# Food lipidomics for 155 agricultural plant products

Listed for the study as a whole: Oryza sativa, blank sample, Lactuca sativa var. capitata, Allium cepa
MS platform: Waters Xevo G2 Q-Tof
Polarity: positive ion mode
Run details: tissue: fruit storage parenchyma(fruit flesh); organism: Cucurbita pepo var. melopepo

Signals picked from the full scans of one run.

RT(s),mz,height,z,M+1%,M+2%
511,279.158,6.3e2,-,-,-
513,895.691,1.3e3,-,-,-
513,251.180,8.4e2,-,-,-
513,715.513,5.9e2,-,-,-
515,171.149,1.3e3,-,-,-
515,956.818,5.7e2,-,-,-
516,912.797,1.9e3,-,-,-
516,970.843,1.1e3,1,57,-
516,801.693,1.1e3,-,-,-
516,911.805,7.7e2,-,-,-
516,817.667,5.6e2,-,-,-
518,838.761,1.1e3,-,-,-
518,312.361,6.2e2,-,-,-
518,229.201,4.5e2,-,-,-
519,783.733,1.2e3,-,-,-
519,1014.864,1.1e3,-,-,-
519,970.815,1.1e3,-,-,-
519,519.296,1.0e3,-,-,-
519,107.072,8.4e2,-,-,-
519,139.051,7.1e2,-,-,-
519,716.513,5.6e2,-,-,-
520,821.755,1.4e3,-,-,-
520,905.722,8.1e2,-,-,-
520,691.511,6.7e2,-,-,-
520,712.489,6.7e2,-,-,-
520,690.607,6.7e2,-,-,-
520,671.573,6.6e2,-,-,-
520,914.817,6.0e2,-,-,-
520,1126.874,5.0e2,-,-,-
521,692.512,9.0e2,-,-,-
521,968.826,8.9e2,-,-,-
521,693.448,6.9e2,-,-,-
521,781.697,5.5e2,-,-,-
521,111.091,5.3e2,-,-,-
522,762.716,1.4e3,-,-,-
522,241.199,1.2e3,-,-,-
522,861.801,7.2e2,-,-,-
522,1122.917,6.3e2,-,-,-
522,428.396,5.2e2,-,-,-
523,1120.917,1.7e3,-,-,-
